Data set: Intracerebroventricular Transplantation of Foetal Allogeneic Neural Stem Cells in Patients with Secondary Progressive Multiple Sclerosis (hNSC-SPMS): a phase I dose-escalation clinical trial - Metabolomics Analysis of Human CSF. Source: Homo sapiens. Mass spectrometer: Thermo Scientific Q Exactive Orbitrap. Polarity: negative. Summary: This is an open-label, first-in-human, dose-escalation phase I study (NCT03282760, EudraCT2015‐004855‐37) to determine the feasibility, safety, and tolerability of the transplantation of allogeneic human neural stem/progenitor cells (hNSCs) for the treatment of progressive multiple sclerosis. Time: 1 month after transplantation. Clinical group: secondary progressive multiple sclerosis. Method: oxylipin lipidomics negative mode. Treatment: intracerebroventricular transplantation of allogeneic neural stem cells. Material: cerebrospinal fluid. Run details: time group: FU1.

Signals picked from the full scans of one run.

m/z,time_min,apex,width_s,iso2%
141.0911,2.18,2.2e4,39,-
355.9876,2.19,1.3e5,6,-
299.1503,2.19,3.3e4,26,-
586.9823,2.19,2.2e4,18,-
121.0284,2.19,1.4e5,179,-
213.1130,2.19,5.6e4,24,-
315.1453,2.19,2.6e4,22,-
269.1398,2.19,2.5e4,29,-
422.0710,2.20,5.1e4,2,-
475.1823,2.20,3.2e4,3,-
271.9399,2.20,2.2e4,5,-
327.9757,2.21,6.3e4,3,-
348.0337,2.21,4.1e4,3,-
329.9731,2.21,3.4e4,3,-
185.0997,2.21,2.5e4,2,-
261.0153,2.22,3.0e4,2,-
211.0973,2.23,3.7e4,20,-
154.9953,2.23,2.5e4,96,-
275.1506,2.23,2.4e4,3,-
283.1190,2.23,2.4e4,22,-
539.2500,2.24,5.3e4,3,-
282.1327,2.24,3.3e4,3,-
459.9992,2.25,7.3e4,3,-
285.0036,2.25,4.1e4,3,-
495.2240,2.25,3.8e4,3,-
500.0907,2.25,3.7e4,92,-
168.0294,2.25,3.5e4,3,-
182.9207,2.25,2.7e4,78,-
329.1610,2.25,2.6e4,28,-
572.1126,2.25,2.5e4,79,-
595.1215,2.25,2.4e4,86,-
145.9662,2.25,2.3e4,61,-
535.9969,2.25,2.5e5,2,23
277.0158,2.25,2.2e5,3,-
331.9243,2.25,1.7e5,3,14
365.9039,2.25,1.6e5,3,73
226.0065,2.25,1.4e5,3,-
287.0447,2.25,1.4e5,3,-
243.0357,2.25,1.3e5,3,-
340.9646,2.25,1.2e5,3,-
227.0042,2.25,1.1e5,3,-
485.9779,2.25,8.9e4,3,-
311.0029,2.25,8.6e4,3,-
330.9263,2.25,6.2e4,3,-
583.1388,2.25,5.6e4,102,-
330.9354,2.25,4.5e4,2,-
309.0141,2.25,4.3e4,3,-
511.1167,2.25,3.7e4,81,-
294.9588,2.25,3.6e4,2,-
278.0148,2.25,3.6e4,2,-
389.9388,2.25,3.1e4,2,-
375.9331,2.25,2.9e4,3,-
335.9610,2.25,2.9e4,8,-
297.9563,2.25,2.6e4,2,-
324.9916,2.25,2.6e4,1,-
287.1508,2.25,2.6e4,32,-
185.0422,2.25,2.4e4,79,-
756.0738,2.25,2.3e4,2,-
339.9560,2.26,2.6e5,3,10
242.0378,2.26,1.9e5,3,-
279.0128,2.26,9.8e4,3,-
343.9619,2.26,6.8e4,3,-
291.0162,2.26,6.1e4,3,-
296.9590,2.26,5.8e4,2,-
331.0090,2.26,4.7e4,2,-
183.1020,2.26,4.1e4,36,-
331.0710,2.26,3.5e4,3,-
383.9828,2.26,3.4e4,3,-
507.9597,2.26,3.1e4,3,-
283.0863,2.26,2.8e4,1,-
327.9319,2.26,2.6e4,2,-
298.9545,2.26,2.5e4,2,-
167.0706,2.26,2.4e4,37,-
200.9487,2.26,2.3e4,64,-
332.9335,2.26,2.2e4,2,-
223.3760,2.26,8.8e4,2,-
168.1022,2.26,5.0e4,140,-
240.0639,2.26,4.7e4,14,-
179.9356,2.26,4.0e4,66,-
447.0828,2.26,2.3e4,70,-
222.6787,2.27,5.7e4,2,-
169.0862,2.27,4.2e4,88,-
171.9461,2.27,2.6e4,82,-
213.0221,2.28,4.5e4,3,-
257.1034,2.28,4.3e4,31,-
150.0009,2.28,2.7e4,4,-
290.9406,2.28,2.4e4,57,-
145.0860,2.28,6.7e4,91,-
239.0900,2.28,4.8e4,8,-
172.1052,2.30,3.8e4,10,-
153.0912,2.30,3.4e4,21,-
209.0939,2.30,2.7e4,21,-
149.0598,2.30,2.2e4,34,-
259.0284,2.31,3.4e4,2,-
305.0885,2.31,3.1e4,6,-
506.0371,2.32,6.4e4,3,-
259.0828,2.32,5.0e4,5,-
421.9403,2.32,2.7e4,4,-
397.9887,2.32,2.5e4,2,-
480.0584,2.32,2.4e4,2,-
315.0847,2.32,2.3e4,2,-
352.9919,2.32,2.2e4,2,-
297.0753,2.32,2.9e5,3,39
361.0236,2.32,1.4e5,3,26
385.9636,2.32,1.3e5,3,63
406.0211,2.32,1.2e5,3,-
207.9308,2.32,8.3e4,71,-
150.9878,2.32,6.8e4,3,-
364.0216,2.32,5.7e4,3,-
351.1305,2.32,5.2e4,3,-
350.9946,2.32,4.7e4,3,-
576.1162,2.32,4.5e4,2,-
341.0648,2.32,3.9e4,3,-
404.0418,2.32,3.5e4,3,-
323.0545,2.32,3.2e4,3,-
260.6567,2.32,3.0e4,2,-
429.0110,2.32,2.6e4,2,-
423.9363,2.32,2.6e4,4,-
377.0676,2.32,2.2e4,3,-
301.0060,2.33,1.3e5,4,-
395.9922,2.33,6.3e4,3,-
303.1454,2.33,3.6e4,4,-
261.5383,2.33,3.5e4,2,-
329.1762,2.33,3.2e4,2,-
329.0736,2.33,3.1e4,2,-
243.0879,2.33,3.0e4,4,-
302.0052,2.33,2.6e4,2,-
216.9664,2.33,2.5e4,95,-
300.0257,2.33,7.5e4,3,-
301.0236,2.33,6.8e4,3,-
353.0140,2.33,3.1e4,3,-
389.1822,2.33,2.4e4,6,-
283.1555,2.34,3.1e4,17,-
150.9818,2.34,2.4e4,70,-
257.1396,2.35,5.5e4,20,-
405.1921,2.35,5.0e4,4,-
273.1348,2.35,4.2e4,10,-
407.2080,2.37,1.2e5,2,-
183.0041,2.37,7.5e4,7,-
245.1395,2.38,5.9e4,5,-
233.9466,2.38,3.3e4,64,-
369.1744,2.39,5.2e4,3,-
229.8741,2.39,2.2e4,66,-
411.1582,2.39,2.0e5,5,34
428.0929,2.39,4.1e4,4,-
465.2129,2.39,2.3e4,4,-
189.9563,2.40,2.9e4,57,-
201.1128,2.41,2.2e5,8,-
185.1177,2.41,1.2e5,124,-
413.2006,2.41,9.8e4,3,-
222.6785,2.41,8.3e4,2,-
225.9154,2.41,4.1e4,64,-
286.9700,2.41,3.0e4,89,-
127.0753,2.41,2.3e4,49,-
535.9969,2.42,3.3e5,2,25
226.0065,2.42,1.7e5,3,-
242.0377,2.42,1.6e5,3,-
357.0079,2.42,1.4e5,3,-
277.0158,2.42,1.2e5,3,-
227.0042,2.42,1.2e5,3,-
243.0358,2.42,1.2e5,3,-
223.3762,2.42,9.3e4,2,-
330.9355,2.42,7.7e4,2,-
287.0448,2.42,7.3e4,3,-
383.9824,2.42,7.0e4,3,-
329.9273,2.42,6.9e4,3,-
146.9223,2.42,6.6e4,2,-
369.8977,2.42,6.0e4,3,-
309.0141,2.42,5.5e4,2,-
279.0128,2.42,5.3e4,2,-
339.9559,2.42,3.7e4,2,-
756.0745,2.42,3.6e4,3,-
216.1239,2.42,3.6e4,145,-
331.0711,2.42,3.4e4,3,-
357.9666,2.42,3.3e4,3,-
263.0088,2.42,3.2e4,66,-
332.9321,2.42,3.0e4,3,-
178.9932,2.42,2.6e4,60,-
431.9853,2.42,2.6e4,2,-
435.0826,2.42,2.5e4,71,-
236.9121,2.42,2.4e4,71,-
355.0287,2.42,2.3e4,2,-
375.9328,2.42,2.2e5,3,46
385.9619,2.42,1.7e5,3,-
340.9639,2.42,1.5e5,3,19
291.0161,2.42,1.3e5,3,-
331.0090,2.42,8.8e4,3,-
485.9779,2.42,8.4e4,3,-
343.9619,2.42,6.7e4,3,-
551.1484,2.42,4.4e4,79,-
283.0863,2.42,4.0e4,2,-
447.0644,2.42,3.5e4,32,-
331.9243,2.42,3.0e4,3,-
156.9585,2.42,2.4e4,53,-
507.9601,2.42,2.2e4,2,-
235.9444,2.43,1.3e5,70,-
300.0256,2.43,1.3e5,3,-
301.0235,2.43,1.0e5,3,-
240.0639,2.43,4.6e4,18,-
503.2138,2.43,4.6e4,3,-
